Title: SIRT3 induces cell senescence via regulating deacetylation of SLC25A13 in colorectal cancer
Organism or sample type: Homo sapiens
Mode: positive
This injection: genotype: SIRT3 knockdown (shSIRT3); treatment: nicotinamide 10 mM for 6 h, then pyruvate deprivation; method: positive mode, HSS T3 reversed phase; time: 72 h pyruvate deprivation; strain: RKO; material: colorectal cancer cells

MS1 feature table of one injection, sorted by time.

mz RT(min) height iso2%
222.0150 13.54 5.5e5 -
171.0756 13.54 4.7e5 -
110.5183 13.56 4.8e6 -
296.1446 13.56 2.0e6 -
97.9686 13.56 1.6e6 -
154.9960 13.56 1.3e6 -
136.9993 13.56 1.0e6 -
168.4829 13.56 9.2e5 -
415.2589 13.56 5.5e5 -
196.9998 13.56 4.9e5 -
126.9715 13.56 4.5e5 -
157.0051 13.56 4.4e5 -
139.9625 13.56 4.1e5 -
122.9635 13.56 4.1e5 -
400.2393 13.56 3.6e5 -
97.5144 13.57 4.5e6 -
328.9134 13.57 3.7e6 -
99.0137 13.57 3.7e6 -
77.9990 13.57 2.2e6 -
140.9505 13.57 1.2e6 -
299.9109 13.57 1.1e6 -
287.8870 13.57 9.7e5 -
99.0109 13.57 9.6e5 -
110.0569 13.57 8.2e5 -
96.9607 13.57 6.4e5 -
393.2317 13.57 4.1e5 -
110.5200 13.59 4.0e6 -
155.9898 13.59 3.6e6 -
90.0085 13.59 2.1e6 -
174.9525 13.59 1.1e6 -
167.9812 13.59 9.0e5 -
138.4945 13.59 3.8e5 -
197.0362 13.59 3.5e5 -
153.0102 13.60 2.3e6 -
110.0159 13.60 2.0e6 -
167.9977 13.60 1.2e6 -
110.0251 13.60 9.1e5 -
109.9822 13.60 7.8e5 -
158.0021 13.60 6.8e5 -
153.9975 13.60 5.7e5 -
111.9681 13.61 1.9e6 -
107.5172 13.61 1.0e6 -
109.9832 13.61 6.1e5 -
145.9845 13.61 5.4e5 -
98.0160 13.61 4.3e5 -
155.9864 13.63 1.2e6 -
114.9637 13.63 7.7e5 -
114.9667 13.63 6.5e5 -
156.9934 13.63 5.0e5 -
110.0278 13.63 4.1e5 -
123.0399 13.63 3.9e5 -
110.0121 13.63 3.6e5 -
172.9555 13.64 3.3e6 -
213.9817 13.64 2.4e6 -
110.0167 13.64 1.4e6 -
215.9784 13.64 7.8e5 -
318.8848 13.64 7.0e5 -
234.9553 13.66 8.9e5 -
156.9751 13.69 6.0e5 -
304.8898 13.70 6.7e5 -
138.4793 13.70 4.9e5 -
84.0446 13.72 4.6e6 -
143.0389 13.72 1.0e6 -
276.8952 13.72 6.2e5 -
199.9743 13.73 3.4e6 -
241.0005 13.73 1.4e6 -
184.0021 13.74 4.8e5 -
225.0282 13.74 4.1e5 -
108.0681 13.76 3.5e5 -
420.0391 13.79 3.6e5 -
110.0598 13.82 1.1e6 -
112.5193 13.82 6.0e5 -
283.9087 13.83 2.3e6 -
102.0549 13.83 2.0e6 -
280.9138 13.83 1.8e6 -
258.8851 13.83 1.6e6 -
241.8822 13.83 1.6e6 -
284.9082 13.83 1.5e6 -
354.8389 13.83 1.2e6 -
254.9140 13.83 1.0e6 -
353.8310 13.83 8.8e5 -
266.9366 13.83 8.8e5 -
281.9118 13.83 5.4e5 -
286.9046 13.83 4.6e5 -
271.9166 13.83 4.5e5 -
295.9403 13.83 4.5e5 -
253.9062 13.83 4.2e5 -
259.8929 13.83 3.8e5 -
325.9356 13.83 3.8e5 -
115.9638 13.86 1.3e6 -
214.0388 13.86 4.2e5 -
112.0177 13.88 5.8e6 -
80.0497 13.88 2.7e6 -
120.0251 13.89 9.7e5 -
197.9915 13.89 8.3e5 -
633.9494 13.91 6.8e5 -
112.5195 13.91 4.7e5 -
405.0072 13.95 6.3e5 -
294.8612 13.95 3.6e5 -
169.9968 13.97 8.8e5 -
118.0648 13.98 5.9e5 -
170.9799 14.00 6.3e5 -
111.9842 14.04 9.9e5 -
200.9905 14.10 7.0e5 -
115.9638 14.12 1.4e6 -
276.8951 14.14 6.2e5 -
